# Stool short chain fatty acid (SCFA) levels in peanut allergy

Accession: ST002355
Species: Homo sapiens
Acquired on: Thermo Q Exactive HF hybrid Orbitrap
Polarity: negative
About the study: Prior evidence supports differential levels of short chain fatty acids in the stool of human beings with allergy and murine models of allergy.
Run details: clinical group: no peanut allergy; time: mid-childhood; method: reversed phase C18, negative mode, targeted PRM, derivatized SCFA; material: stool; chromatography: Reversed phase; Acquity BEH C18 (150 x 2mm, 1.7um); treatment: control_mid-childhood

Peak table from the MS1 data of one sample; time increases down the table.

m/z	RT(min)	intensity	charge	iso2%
159.0848	4.42	7.1e3	-	-
164.0458	4.42	6.9e3	-	-
204.9365	4.42	6.6e3	-	-
244.9602	4.42	6.3e3	-	-
437.8315	4.42	5.4e3	-	-
303.9501	4.43	6.5e3	-	-
250.0445	4.43	4.9e3	-	-
223.9021	4.44	1.5e4	-	-
247.9625	4.44	6.1e3	-	-
259.8556	4.44	6.3e3	-	-
166.0137	4.45	1.0e4	-	-
202.9180	4.45	8.1e3	-	-
189.0296	4.45	7.1e3	-	-
227.1287	4.45	5.4e3	-	-
286.9700	4.45	8.4e3	-	-
222.9835	4.45	8.2e3	-	-
369.9220	4.45	7.9e3	-	-
157.8622	4.45	6.5e3	-	-
170.8325	4.45	5.9e3	-	-
295.9055	4.45	5.6e3	-	-
164.9305	4.45	4.9e3	-	-
306.8591	4.46	6.1e3	-	-
178.8147	4.46	5.2e3	-	-
163.8966	4.46	5.1e3	-	-
185.0426	4.46	1.4e4	-	-
292.9870	4.46	8.2e3	-	-
294.9857	4.46	6.3e3	-	-
240.8707	4.46	5.1e3	-	-
235.8612	4.47	2.1e4	-	-
353.8570	4.47	1.2e4	-	-
341.9658	4.47	7.6e3	-	-
172.9364	4.47	7.0e3	-	-
289.8857	4.47	6.2e3	-	-
211.9078	4.47	6.0e3	-	-
162.8383	4.47	5.4e3	-	-
186.8921	4.47	4.7e3	-	-
161.0448	4.47	6.1e3	-	-
303.9322	4.47	5.8e3	-	-
423.8499	4.48	4.9e3	-	-
401.8856	4.48	1.1e4	-	-
308.9165	4.48	7.5e3	-	-
300.9194	4.48	7.1e3	-	-
317.9516	4.48	6.5e3	-	-
215.9263	4.48	6.1e3	-	-
335.8966	4.48	9.2e3	-	-
482.8121	4.48	5.8e3	-	-
402.8991	4.48	5.7e3	-	-
383.8518	4.48	5.3e3	-	-
316.8491	4.49	7.4e3	-	-
247.8848	4.49	7.2e3	-	-
328.8947	4.49	5.7e3	-	-
345.9020	4.49	4.6e3	-	-
426.8073	4.49	5.7e3	-	-
464.8788	4.49	5.4e3	-	-
194.9266	4.50	6.5e3	-	-
174.0013	4.50	6.3e3	-	-
199.0971	4.50	4.9e3	-	-
158.0143	4.50	4.9e3	-	-
300.0678	4.50	2.0e4	-	-
358.0896	4.50	8.1e3	-	-
231.8712	4.50	7.4e3	-	-
228.9825	4.50	6.9e3	-	-
150.9460	4.50	6.5e3	-	-
154.0501	4.50	6.3e3	-	-
158.9902	4.50	6.1e3	-	-
340.8598	4.50	5.9e3	-	-
154.8976	4.50	5.5e3	-	-
214.8920	4.50	5.5e3	-	-
179.9021	4.50	5.1e3	-	-
235.9904	4.51	2.0e4	-	-
353.8569	4.51	1.3e4	-	-
207.9841	4.51	1.0e4	-	-
248.8871	4.51	9.6e3	-	-
231.8631	4.51	8.3e3	-	-
219.8624	4.51	8.1e3	-	-
174.9964	4.51	7.9e3	-	-
354.8356	4.51	6.5e3	-	-
392.8700	4.51	4.5e3	-	-
218.9701	4.51	7.4e3	-	-
228.9601	4.51	7.2e3	-	-
181.0157	4.51	6.3e3	-	-
373.9056	4.51	5.0e3	-	-
322.8634	4.51	4.8e3	-	-
194.9460	4.52	6.9e3	-	-
218.9632	4.52	6.3e3	-	-
180.9229	4.52	5.3e3	-	-
213.8728	4.52	5.0e3	-	-
289.0239	4.52	1.0e4	-	-
171.8312	4.52	6.9e3	-	-
311.8337	4.52	6.5e3	-	-
179.0343	4.52	6.4e3	-	-
249.0302	4.52	5.6e3	-	-
292.9871	4.53	6.9e3	-	-
204.9663	4.53	6.5e3	-	-
237.1073	4.53	4.4e3	-	-
226.9004	4.53	9.5e3	-	-
341.9058	4.53	7.0e3	-	-
303.9321	4.53	6.5e3	-	-
255.8818	4.53	6.3e3	-	-
290.8987	4.53	5.4e3	-	-
311.9347	4.53	5.1e3	-	-
353.8569	4.53	9.1e3	-	-
157.8714	4.53	7.1e3	-	-
440.8905	4.53	5.5e3	-	-
320.8911	4.53	5.3e3	-	-
327.9212	4.53	5.2e3	-	-
226.8975	4.53	5.1e3	-	-
211.0972	4.54	6.2e3	-	-
289.8904	4.54	6.6e3	-	-
299.8413	4.54	6.2e3	-	-
336.8910	4.54	6.0e3	-	-
227.0387	4.54	5.0e3	-	-
355.8556	4.55	5.5e3	-	-
204.9020	4.55	5.0e3	-	-
259.0138	4.56	9.8e3	-	-
201.9057	4.56	6.7e3	-	-
186.8921	4.56	6.2e3	-	-
209.9292	4.56	6.1e3	-	-
316.8490	4.56	5.6e3	-	-
237.8878	4.56	5.5e3	-	-
211.9078	4.56	5.1e3	-	-
322.9138	4.56	5.1e3	-	-
154.8976	4.56	5.0e3	-	-
353.8574	4.56	8.8e3	-	-
222.9060	4.56	7.6e3	-	-
239.8871	4.56	5.8e3	-	-
340.8598	4.56	4.7e3	-	-
166.0137	4.56	8.7e3	-	-
191.1072	4.56	6.0e3	-	-
177.0398	4.56	4.6e3	-	-
153.0297	4.56	4.5e3	-	-
158.0450	4.57	4.5e3	-	-
293.0613	4.58	1.4e4	-	-
171.0192	4.58	7.3e3	-	-
162.8383	4.58	6.0e3	-	-
184.0224	4.58	5.9e3	-	-
464.8788	4.58	5.7e3	-	-
159.9644	4.58	5.7e3	-	-
395.9616	4.58	5.4e3	-	-
287.8502	4.58	5.0e3	-	-
327.0973	4.58	5.0e3	-	-
325.8673	4.58	4.6e3	-	-
353.8566	4.59	9.5e3	-	-
370.8865	4.59	9.2e3	-	-
173.1176	4.59	6.5e3	-	-
158.9902	4.59	5.7e3	-	-
235.8614	4.59	1.9e4	-	-
287.9131	4.59	6.6e3	-	-
213.9107	4.59	6.5e3	-	-
249.9420	4.59	6.2e3	-	-
210.9621	4.59	5.6e3	-	-
300.9194	4.59	5.5e3	-	-
158.0143	4.59	4.4e3	-	-
292.0690	4.60	8.5e3	-	-
354.8963	4.60	7.7e3	-	-
157.8715	4.60	8.4e3	-	-
159.0848	4.60	5.8e3	-	-
385.9391	4.60	5.5e3	-	-
354.8582	4.60	5.4e3	-	-
161.0447	4.60	5.1e3	-	-
393.8499	4.60	4.9e3	-	-
212.0975	4.60	4.9e3	-	-
243.9262	4.60	4.6e3	-	-
423.8497	4.60	4.4e3	-	-
207.9843	4.60	6.6e3	-	-
242.8872	4.60	5.8e3	-	-
323.8692	4.61	9.0e3	-	-
213.8873	4.61	7.1e3	-	-
272.0366	4.61	5.1e3	-	-
154.9319	4.61	4.4e3	-	-
319.8878	4.61	7.6e3	-	-
174.0013	4.61	7.0e3	-	-
440.8902	4.61	5.5e3	-	-
325.8960	4.61	5.0e3	-	-
354.8355	4.61	4.7e3	-	-
261.9199	4.62	7.7e3	-	-
215.9262	4.62	6.3e3	-	-
160.8412	4.62	5.8e3	-	-
160.9146	4.62	4.8e3	-	-
342.8434	4.62	4.8e3	-	-
204.9663	4.62	5.9e3	-	-
425.1321	4.62	5.4e3	-	-
363.8761	4.62	5.4e3	-	-
402.8990	4.62	5.0e3	-	-
264.9286	4.62	4.3e3	-	-
185.0062	4.63	8.8e3	-	-
162.8383	4.63	6.9e3	-	-
311.9346	4.63	5.7e3	-	-
204.9365	4.63	5.5e3	-	-
237.8975	4.63	1.0e4	-	-
341.9657	4.63	8.2e3	-	-
382.8387	4.63	5.7e3	-	-
226.9178	4.64	2.2e4	-	-
372.9038	4.64	1.1e4	-	-
353.8567	4.64	9.6e3	-	-
228.9027	4.64	7.7e3	-	-
204.9020	4.64	5.1e3	-	-
346.8019	4.64	5.1e3	-	-
199.0971	4.64	5.0e3	-	-
248.8908	4.64	5.0e3	-	-
311.8336	4.64	4.9e3	-	-
216.9186	4.64	9.0e3	-	-
400.9095	4.64	8.5e3	-	-
276.9223	4.64	8.2e3	-	-
171.8312	4.64	7.7e3	-	-
343.8938	4.64	6.2e3	-	-
316.8490	4.64	5.1e3	-	-
248.9094	4.64	4.8e3	-	-
468.8971	4.64	4.5e3	-	-
285.9270	4.65	5.6e3	-	-
186.0014	4.65	4.8e3	-	-
249.0304	4.65	4.3e3	-	-
235.9905	4.65	1.7e4	-	-
353.8557	4.65	9.2e3	-	-
489.8714	4.65	5.3e3	-	-
157.8715	4.66	8.5e3	-	-
227.0390	4.66	5.9e3	-	-
395.9615	4.66	4.7e3	-	-
490.2676	4.66	1.0e4	-	-
290.8987	4.66	7.0e3	-	-
389.8917	4.66	5.8e3	-	-
194.9881	4.66	5.8e3	-	-
277.9066	4.66	5.2e3	-	-
211.9077	4.66	4.6e3	-	-
259.9097	4.66	6.4e3	-	-
390.8748	4.66	6.3e3	-	-
194.9460	4.67	5.5e3	-	-
327.8596	4.67	4.5e3	-	-
394.0507	4.67	7.4e3	-	-
182.9209	4.67	5.0e3	-	-
247.9625	4.67	3.9e3	-	-
440.0562	4.68	1.1e4	-	-
157.8712	4.68	9.2e3	-	-
190.9041	4.68	6.5e3	-	-
320.8911	4.68	4.8e3	-	-
303.9322	4.68	7.0e3	-	-
185.9155	4.68	5.6e3	-	-
307.8750	4.68	5.5e3	-	-
210.9495	4.68	4.4e3	-	-
150.9336	4.68	4.4e3	-	-
248.8913	4.68	4.3e3	-	-
327.0666	4.69	1.5e4	-	-
342.0945	4.69	9.8e3	-	-
456.1781	4.69	6.0e3	-	-
195.9066	4.69	5.5e3	-	-
196.8942	4.70	6.1e3	-	-
385.9392	4.70	5.8e3	-	-
194.9882	4.70	5.7e3	-	-
174.9965	4.70	7.7e3	-	-
273.8848	4.70	5.6e3	-	-
259.9097	4.70	5.0e3	-	-
170.8325	4.70	4.7e3	-	-
252.9967	4.70	1.3e4	-	-
213.0223	4.70	5.0e3	-	-
464.8790	4.70	4.7e3	-	-
255.9219	4.70	4.0e3	-	-
385.8683	4.70	4.0e3	-	-
235.9903	4.71	1.7e4	-	-
157.8715	4.71	9.7e3	-	-
207.9842	4.71	8.6e3	-	-
227.0385	4.71	6.6e3	-	-
231.8711	4.71	6.1e3	-	-
249.0303	4.71	5.5e3	-	-
323.8694	4.71	4.9e3	-	-
218.9631	4.71	4.9e3	-	-
211.9142	4.71	4.7e3	-	-
300.9195	4.71	4.7e3	-	-
322.0795	4.71	3.8e3	-	-
196.9464	4.71	1.7e4	-	-
181.0157	4.71	6.3e3	-	-
242.8873	4.71	5.6e3	-	-
341.9659	4.71	4.5e3	-	-
189.0528	4.71	4.4e3	-	-
154.9729	4.72	1.8e4	-	-
254.0783	4.72	9.7e3	-	-
251.0786	4.72	8.7e3	-	-
353.8572	4.72	8.0e3	-	-
244.9603	4.72	6.7e3	-	-
328.8947	4.72	5.7e3	-	-
247.8505	4.72	5.3e3	-	-
333.0185	4.72	4.9e3	-	-
280.9196	4.72	4.7e3	-	-
294.9856	4.72	4.4e3	-	-
320.8912	4.72	4.1e3	-	-
320.8712	4.72	4.0e3	-	-
187.8937	4.72	3.9e3	-	-
186.9334	4.72	4.6e3	-	-
256.9208	4.72	4.6e3	-	-
254.0975	4.73	8.5e3	-	-
201.9057	4.73	5.7e3	-	-
162.8383	4.73	5.4e3	-	-
186.1130	4.73	6.8e3	-	-
204.8925	4.73	5.4e3	-	-
158.9902	4.73	4.7e3	-	-
235.8617	4.74	1.6e4	-	-
416.1316	4.74	7.6e3	-	-
285.9270	4.74	5.2e3	-	-
322.9140	4.74	5.0e3	-	-
324.0451	4.74	1.4e4	-	-
372.9039	4.74	8.7e3	-	-
215.9263	4.74	6.1e3	-	-
354.8582	4.74	5.8e3	-	-
354.8961	4.74	5.8e3	-	-
248.8910	4.74	5.2e3	-	-
335.8358	4.74	4.8e3	-	-
368.0905	4.74	4.7e3	-	-
255.8818	4.74	4.1e3	-	-
157.8713	4.75	8.6e3	-	-
402.8991	4.75	4.3e3	-	-
199.0971	4.75	4.3e3	-	-
295.0872	4.75	6.4e3	-	-
316.8489	4.75	6.0e3	-	-
218.9632	4.75	5.7e3	-	-
200.1288	4.75	5.2e3	-	-
468.8971	4.76	5.1e3	-	-
214.0330	4.76	4.8e3	-	-
391.8885	4.76	4.6e3	-	-
215.0922	4.76	3.9e3	-	-
166.0138	4.76	9.4e3	-	-
244.9478	4.76	4.9e3	-	-
489.8714	4.76	4.8e3	-	-
170.8325	4.76	4.3e3	-	-
179.0344	4.76	4.3e3	-	-
164.0458	4.76	4.0e3	-	-
240.9029	4.77	5.6e3	-	-
440.8902	4.77	5.2e3	-	-
235.9907	4.78	1.6e4	-	-
353.8570	4.78	6.1e3	-	-
216.9092	4.78	5.3e3	-	-
294.9856	4.78	5.2e3	-	-
254.9058	4.78	4.8e3	-	-
385.8682	4.78	4.8e3	-	-
421.8434	4.78	4.0e3	-	-
182.9209	4.78	5.8e3	-	-
227.0384	4.78	5.3e3	-	-
211.9142	4.78	4.6e3	-	-
327.8595	4.78	3.8e3	-	-
174.0014	4.79	6.4e3	-	-
247.8848	4.79	5.3e3	-	-
299.8414	4.79	5.2e3	-	-
250.0445	4.79	4.8e3	-	-
340.8864	4.79	4.6e3	-	-
389.8918	4.79	4.3e3	-	-
208.9733	4.79	4.2e3	-	-
226.8975	4.79	4.8e3	-	-
342.8436	4.80	4.8e3	-	-
150.9336	4.80	4.7e3	-	-
204.9366	4.80	4.6e3	-	-
152.0457	4.80	4.3e3	-	-
289.8905	4.80	5.4e3	-	-
159.9645	4.80	5.3e3	-	-
372.9047	4.80	8.6e3	-	-
393.8498	4.80	7.0e3	-	-
392.8698	4.80	5.3e3	-	-
242.8873	4.80	4.1e3	-	-
225.0644	4.81	1.7e4	-	-
464.9784	4.81	5.9e3	-	-
157.8715	4.81	1.1e4	-	-
244.9478	4.81	4.6e3	-	-
179.0344	4.81	4.2e3	-	-
180.9229	4.82	9.2e3	-	-
282.0265	4.82	5.8e3	-	-
489.8714	4.82	5.0e3	-	-
225.0645	4.82	2.0e4	-	-
322.9563	4.82	1.7e4	-	-
321.9664	4.82	1.2e4	-	-
236.7588	4.82	1.1e4	-	-
172.9290	4.82	7.6e3	-	-
354.0260	4.82	7.3e3	-	-
173.1177	4.82	5.2e3	-	-
257.8580	4.82	5.1e3	-	-
296.8904	4.82	4.2e3	-	-
436.9779	4.83	2.0e4	-	-
322.0354	4.83	1.3e4	-	-
166.9426	4.83	9.6e3	-	-
404.9672	4.83	6.0e3	-	-
161.0448	4.83	4.8e3	-	-
328.8947	4.83	4.8e3	-	-
272.0367	4.83	4.6e3	-	-
384.9097	4.83	4.3e3	-	-
322.0448	4.83	1.7e4	-	-
360.0430	4.83	1.4e4	-	-
353.8570	4.83	6.7e3	-	-
187.9339	4.83	6.3e3	-	-
398.8869	4.83	6.1e3	-	-
280.9195	4.83	5.3e3	-	-
224.9129	4.83	5.3e3	-	-
249.0301	4.83	4.7e3	-	-
402.8991	4.83	4.7e3	-	-
198.8944	4.83	4.5e3	-	-
382.8386	4.83	4.5e3	-	-
414.9961	4.84	1.8e4	-	-
290.8988	4.84	6.4e3	-	-
228.9825	4.84	5.2e3	-	-
324.9539	4.84	4.7e3	-	-
240.8707	4.84	4.6e3	-	-
255.8818	4.84	4.4e3	-	-
174.9965	4.84	7.7e3	-	-
325.9932	4.84	7.6e3	-	-
336.8910	4.84	5.6e3	-	-
